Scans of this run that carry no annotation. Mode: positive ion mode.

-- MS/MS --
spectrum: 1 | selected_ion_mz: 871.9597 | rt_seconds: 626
573.4850 [43] / 574.4890 [23] / 575.5011 [100] / 577.5154 [30] /
589.5175 [27] / 599.4993 [75] / 601.5156 [63] / 853.7659 [21] /
855.7446 [33] / 868.7428 [93]

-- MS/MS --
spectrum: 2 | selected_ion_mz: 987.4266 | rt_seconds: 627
88.1123 [16] / 102.1289 [5] / 905.7560 [87] / 929.7599 [11] /
987.4277 [100]

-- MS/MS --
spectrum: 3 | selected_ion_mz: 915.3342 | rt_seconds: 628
602.5224 [8] / 610.8739 [36] / 611.8798 [38] / 612.8860 [23] /
613.8925 [7] / 616.5399 [9] / 618.5550 [10] / 883.7716 [6] /
897.8808 [7] / 915.3367 [100]

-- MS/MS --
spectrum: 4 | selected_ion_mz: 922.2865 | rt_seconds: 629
577.5172 [100] / 601.5212 [93]

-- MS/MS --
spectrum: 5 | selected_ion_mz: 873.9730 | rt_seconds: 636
265.2719 [15] / 574.4892 [13] / 575.5028 [100] / 576.5062 [44] /
577.5180 [76] / 599.5032 [12] / 600.5042 [27] / 601.5182 [89] /
856.7441 [21] / 857.7558 [12]

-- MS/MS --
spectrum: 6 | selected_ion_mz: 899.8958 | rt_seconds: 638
369.3478 [21] / 578.5209 [8] / 599.5052 [8] / 600.5065 [15] /
601.5167 [14] / 602.5195 [20] / 603.5352 [6] / 616.6245 [6] /
882.7543 [13] / 899.8870 [100]

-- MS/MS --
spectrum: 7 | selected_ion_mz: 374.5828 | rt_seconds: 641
147.1114 [7] / 218.1979 [7] / 255.2333 [5] / 256.9685 [5] /
270.9960 [9] / 334.1677 [100] / 352.1863 [6] / 357.0565 [11] /
357.2952 [14] / 359.0594 [11]

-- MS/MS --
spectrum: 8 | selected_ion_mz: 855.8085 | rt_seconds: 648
551.5015 [2] / 552.5052 [8] / 553.5080 [15] / 554.5121 [10] /
579.5330 [3] / 580.5377 [12] / 581.5397 [23] / 582.5435 [20] /
610.5753 [2] / 855.8099 [100]

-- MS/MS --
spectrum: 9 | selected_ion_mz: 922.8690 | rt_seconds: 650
265.2522 [9] / 339.2920 [6] / 341.3036 [7] / 575.5035 [9] /
577.5195 [25] / 603.5342 [92] / 605.5490 [100] / 607.5639 [43] /
631.5663 [25] / 904.8269 [7]

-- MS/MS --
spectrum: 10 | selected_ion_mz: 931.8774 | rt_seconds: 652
601.5190 [22] / 602.5226 [42] / 603.5349 [27] / 604.5385 [49] /
630.5545 [43] / 631.5667 [49] / 632.5699 [100] / 633.5823 [25] /
634.5855 [56] / 914.8269 [21]

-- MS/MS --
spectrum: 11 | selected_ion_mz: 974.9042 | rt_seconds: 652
88.1131 [15] / 602.5218 [4] / 604.5386 [5] / 630.5565 [4] /
631.5626 [6] / 632.5717 [11] / 634.5834 [8] / 872.7790 [6] /
873.7787 [29] / 974.9099 [100]

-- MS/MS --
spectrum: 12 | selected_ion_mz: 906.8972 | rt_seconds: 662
577.5182 [21] / 579.5335 [6] / 605.5485 [100] / 607.5635 [77] /
633.5804 [25]

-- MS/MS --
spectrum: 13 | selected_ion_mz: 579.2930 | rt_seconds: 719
301.1407 [100] / 579.2925 [12]

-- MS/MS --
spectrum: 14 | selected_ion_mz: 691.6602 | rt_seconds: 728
301.1402 [26] / 413.2656 [77] / 691.6597 [100]

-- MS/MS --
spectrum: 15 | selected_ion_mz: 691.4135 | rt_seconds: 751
301.1407 [36] / 413.2657 [100] / 691.4160 [27]

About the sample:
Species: Homo sapiens
Preparation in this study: Serum lipid extraction.
Run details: method: LC-QTOF positive mode; clinical group: benign multiple sclerosis; material: serum
Data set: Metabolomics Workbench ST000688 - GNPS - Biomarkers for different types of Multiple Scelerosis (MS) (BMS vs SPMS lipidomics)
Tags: Metabolomics Workbench, ST000688, MS analysis
Accession: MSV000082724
